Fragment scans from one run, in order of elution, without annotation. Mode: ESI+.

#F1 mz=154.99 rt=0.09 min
-----
1) m/z 72.94; abundance 62
2) m/z 90.95; abundance 21
3) m/z 108.96; abundance 3
4) m/z 113.96; abundance 100
5) m/z 131.97; abundance 36
-----

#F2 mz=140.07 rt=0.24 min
-----
1) m/z 57.94; abundance 12
2) m/z 58.93; abundance 3
3) m/z 74.10; abundance 66
4) m/z 80.95; abundance 14
5) m/z 81.00; abundance 2
6) m/z 98.96; abundance 3
7) m/z 98.96; abundance 6
8) m/z 111.97; abundance 3
9) m/z 114.09; abundance 6
10) m/z 114.97; abundance 3
11) m/z 116.97; abundance 47
12) m/z 116.97; abundance 63
13) m/z 117.97; abundance 14
14) m/z 118.97; abundance 4
15) m/z 139.98; abundance 29
16) m/z 140.07; abundance 100
-----

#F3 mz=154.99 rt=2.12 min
-----
1) m/z 72.94; abundance 61
2) m/z 90.95; abundance 19
3) m/z 113.96; abundance 100
4) m/z 131.97; abundance 38
-----

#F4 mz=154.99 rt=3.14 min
-----
1) m/z 72.94; abundance 64
2) m/z 90.95; abundance 22
3) m/z 113.96; abundance 100
4) m/z 131.97; abundance 39
-----

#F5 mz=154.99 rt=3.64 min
-----
1) m/z 72.94; abundance 60
2) m/z 90.95; abundance 20
3) m/z 113.96; abundance 100
4) m/z 131.97; abundance 35
-----

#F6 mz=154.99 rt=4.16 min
-----
1) m/z 72.94; abundance 60
2) m/z 90.95; abundance 22
3) m/z 113.96; abundance 100
4) m/z 131.97; abundance 32
-----

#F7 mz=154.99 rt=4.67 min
-----
1) m/z 72.94; abundance 66
2) m/z 90.95; abundance 25
3) m/z 113.96; abundance 100
4) m/z 131.97; abundance 37
-----

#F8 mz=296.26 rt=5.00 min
-----
1) m/z 66.84; abundance 4
2) m/z 68.97; abundance 5
3) m/z 72.04; abundance 4
4) m/z 90.98; abundance 5
5) m/z 135.91; abundance 4
6) m/z 151.36; abundance 5
7) m/z 232.93; abundance 16
8) m/z 273.72; abundance 5
9) m/z 296.22; abundance 6
10) m/z 296.26; abundance 100
-----

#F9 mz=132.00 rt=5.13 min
-----
1) m/z 53.10; abundance 3
2) m/z 61.59; abundance 5
3) m/z 62.54; abundance 4
4) m/z 65.75; abundance 4
5) m/z 72.94; abundance 44
6) m/z 79.43; abundance 5
7) m/z 80.99; abundance 8
8) m/z 88.00; abundance 18
9) m/z 88.37; abundance 4
10) m/z 89.00; abundance 11
11) m/z 90.90; abundance 8
12) m/z 90.95; abundance 11
13) m/z 97.01; abundance 16
14) m/z 99.00; abundance 47
15) m/z 99.51; abundance 6
16) m/z 100.02; abundance 13
17) m/z 113.96; abundance 22
18) m/z 118.04; abundance 5
19) m/z 122.02; abundance 100
-----

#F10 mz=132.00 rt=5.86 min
-----
1) m/z 52.46; abundance 5
2) m/z 57.20; abundance 4
3) m/z 57.31; abundance 4
4) m/z 60.99; abundance 7
5) m/z 69.29; abundance 5
6) m/z 72.08; abundance 6
7) m/z 72.94; abundance 38
8) m/z 82.01; abundance 6
9) m/z 82.17; abundance 5
10) m/z 82.47; abundance 5
11) m/z 88.00; abundance 55
12) m/z 89.00; abundance 10
13) m/z 90.90; abundance 13
14) m/z 90.95; abundance 10
15) m/z 91.03; abundance 6
16) m/z 97.01; abundance 27
17) m/z 98.01; abundance 8
18) m/z 99.00; abundance 50
19) m/z 99.51; abundance 19
20) m/z 100.02; abundance 17
21) m/z 100.51; abundance 5
22) m/z 113.96; abundance 18
23) m/z 115.96; abundance 11
24) m/z 116.47; abundance 5
25) m/z 117.96; abundance 6
26) m/z 122.02; abundance 100
-----

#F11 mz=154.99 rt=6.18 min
-----
1) m/z 72.94; abundance 69
2) m/z 90.95; abundance 22
3) m/z 113.96; abundance 100
4) m/z 131.97; abundance 40
-----

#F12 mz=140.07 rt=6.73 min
-----
1) m/z 56.97; abundance 14
2) m/z 57.94; abundance 15
3) m/z 58.96; abundance 3
4) m/z 74.10; abundance 73
5) m/z 98.96; abundance 7
6) m/z 98.98; abundance 3
7) m/z 114.09; abundance 7
8) m/z 116.97; abundance 82
9) m/z 139.99; abundance 3
10) m/z 140.07; abundance 100
11) m/z 140.09; abundance 3
-----

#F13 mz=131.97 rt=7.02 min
-----
1) m/z 61.81; abundance 4
2) m/z 62.93; abundance 9
3) m/z 72.94; abundance 10
4) m/z 75.32; abundance 4
5) m/z 80.05; abundance 3
6) m/z 82.01; abundance 4
7) m/z 87.00; abundance 3
8) m/z 88.00; abundance 100
9) m/z 88.51; abundance 4
10) m/z 89.00; abundance 32
11) m/z 90.90; abundance 11
12) m/z 90.95; abundance 4
13) m/z 91.03; abundance 6
14) m/z 91.05; abundance 4
15) m/z 97.01; abundance 48
16) m/z 98.01; abundance 21
17) m/z 99.00; abundance 11
18) m/z 99.51; abundance 36
19) m/z 100.02; abundance 15
20) m/z 100.51; abundance 12
21) m/z 105.57; abundance 3
22) m/z 108.52; abundance 6
23) m/z 109.52; abundance 4
24) m/z 113.96; abundance 5
25) m/z 115.96; abundance 18
26) m/z 117.96; abundance 7
27) m/z 118.03; abundance 5
28) m/z 121.97; abundance 6
29) m/z 122.02; abundance 25
30) m/z 132.06; abundance 4
-----

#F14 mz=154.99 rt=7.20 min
-----
1) m/z 71.94; abundance 5
2) m/z 72.94; abundance 64
3) m/z 90.95; abundance 23
4) m/z 112.97; abundance 3
5) m/z 113.96; abundance 100
6) m/z 131.97; abundance 36
-----

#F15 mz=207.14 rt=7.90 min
-----
1) m/z 80.95; abundance 6
2) m/z 84.96; abundance 23
3) m/z 101.28; abundance 3
4) m/z 113.48; abundance 3
5) m/z 115.96; abundance 100
6) m/z 116.97; abundance 6
7) m/z 133.97; abundance 27
8) m/z 149.06; abundance 7
9) m/z 165.11; abundance 5
10) m/z 165.99; abundance 6
11) m/z 184.00; abundance 9
-----

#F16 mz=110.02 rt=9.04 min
-----
1) m/z 67.05; abundance 4
2) m/z 69.05; abundance 4
3) m/z 72.94; abundance 3
4) m/z 78.00; abundance 18
5) m/z 81.07; abundance 3
6) m/z 83.06; abundance 4
7) m/z 86.01; abundance 4
8) m/z 87.00; abundance 100
9) m/z 87.51; abundance 4
10) m/z 88.00; abundance 4
11) m/z 96.01; abundance 8
12) m/z 98.51; abundance 5
13) m/z 110.07; abundance 82
-----

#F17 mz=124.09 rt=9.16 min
-----
1) m/z 81.07; abundance 1
2) m/z 83.06; abundance 6
3) m/z 84.04; abundance 1
4) m/z 84.06; abundance 1
5) m/z 107.06; abundance 2
6) m/z 124.09; abundance 100
-----

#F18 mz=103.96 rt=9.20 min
-----
1) m/z 50.06; abundance 4
2) m/z 54.77; abundance 4
3) m/z 58.07; abundance 5
4) m/z 62.93; abundance 100
5) m/z 76.75; abundance 4
6) m/z 82.22; abundance 5
7) m/z 87.70; abundance 5
8) m/z 92.56; abundance 4
9) m/z 102.03; abundance 5
10) m/z 104.11; abundance 25
-----

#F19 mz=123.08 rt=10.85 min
-----
1) m/z 52.22; abundance 1
2) m/z 52.74; abundance 1
3) m/z 67.05; abundance 3
4) m/z 81.07; abundance 3
5) m/z 82.81; abundance 1
6) m/z 83.06; abundance 2
7) m/z 95.09; abundance 3
8) m/z 95.16; abundance 1
9) m/z 96.40; abundance 1
10) m/z 123.08; abundance 100
11) m/z 123.09; abundance 19
12) m/z 123.12; abundance 2
-----

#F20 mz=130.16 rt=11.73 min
-----
1) m/z 51.86; abundance 4
2) m/z 53.98; abundance 3
3) m/z 57.07; abundance 26
4) m/z 74.10; abundance 26
5) m/z 76.02; abundance 4
6) m/z 88.11; abundance 9
7) m/z 130.07; abundance 15
8) m/z 130.16; abundance 100
-----

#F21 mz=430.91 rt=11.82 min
-----
1) m/z 90.98; abundance 100
2) m/z 158.96; abundance 66
3) m/z 226.95; abundance 58
-----

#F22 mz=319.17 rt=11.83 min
-----
1) m/z 51.35; abundance 3
2) m/z 53.65; abundance 3
3) m/z 64.98; abundance 5
4) m/z 66.57; abundance 4
5) m/z 77.46; abundance 5
6) m/z 86.90; abundance 5
7) m/z 90.98; abundance 6
8) m/z 111.17; abundance 4
9) m/z 155.12; abundance 4
10) m/z 189.39; abundance 5
11) m/z 196.81; abundance 5
12) m/z 201.62; abundance 5
13) m/z 315.30; abundance 6
14) m/z 319.13; abundance 8
15) m/z 319.17; abundance 100
16) m/z 319.23; abundance 6
17) m/z 319.31; abundance 6
-----

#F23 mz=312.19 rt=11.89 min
-----
1) m/z 51.71; abundance 6
2) m/z 71.25; abundance 5
3) m/z 75.57; abundance 6
4) m/z 91.07; abundance 6
5) m/z 107.06; abundance 29
6) m/z 122.49; abundance 7
7) m/z 124.09; abundance 14
8) m/z 141.37; abundance 7
9) m/z 148.09; abundance 32
10) m/z 189.11; abundance 31
11) m/z 213.11; abundance 10
12) m/z 230.14; abundance 100
13) m/z 254.14; abundance 28
14) m/z 271.17; abundance 15
15) m/z 312.19; abundance 23
-----

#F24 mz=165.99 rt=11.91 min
-----
1) m/z 84.95; abundance 5
2) m/z 98.96; abundance 3
3) m/z 102.96; abundance 6
4) m/z 115.96; abundance 100
5) m/z 116.97; abundance 35
6) m/z 133.97; abundance 25
-----

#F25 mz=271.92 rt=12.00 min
-----
1) m/z 53.03; abundance 4
2) m/z 53.51; abundance 4
3) m/z 57.43; abundance 5
4) m/z 66.14; abundance 5
5) m/z 68.57; abundance 5
6) m/z 79.81; abundance 5
7) m/z 84.96; abundance 100
8) m/z 102.97; abundance 12
9) m/z 123.02; abundance 5
10) m/z 139.93; abundance 6
11) m/z 148.09; abundance 7
12) m/z 164.92; abundance 9
13) m/z 174.90; abundance 62
14) m/z 177.66; abundance 5
15) m/z 178.93; abundance 5
16) m/z 188.92; abundance 7
17) m/z 191.91; abundance 5
18) m/z 192.91; abundance 86
19) m/z 202.89; abundance 7
20) m/z 206.93; abundance 23
21) m/z 210.92; abundance 28
22) m/z 220.91; abundance 42
23) m/z 221.81; abundance 5
24) m/z 224.94; abundance 20
25) m/z 230.14; abundance 10
26) m/z 238.92; abundance 22
27) m/z 242.89; abundance 6
28) m/z 244.31; abundance 5
29) m/z 248.90; abundance 65
30) m/z 266.91; abundance 31
-----

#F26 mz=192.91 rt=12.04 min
-----
1) m/z 58.07; abundance 14
2) m/z 72.94; abundance 6
3) m/z 84.96; abundance 100
4) m/z 102.97; abundance 19
5) m/z 107.05; abundance 4
6) m/z 111.97; abundance 6
7) m/z 112.97; abundance 5
8) m/z 113.96; abundance 29
9) m/z 120.98; abundance 5
10) m/z 129.98; abundance 3
11) m/z 131.97; abundance 13
12) m/z 135.04; abundance 45
13) m/z 136.05; abundance 5
-----

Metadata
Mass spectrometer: Q Exactive
Sample: run type: blank; method: C18 RP, positive, Q Exactive
Data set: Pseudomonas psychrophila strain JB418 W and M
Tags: bacteria, cheese culture
MassIVE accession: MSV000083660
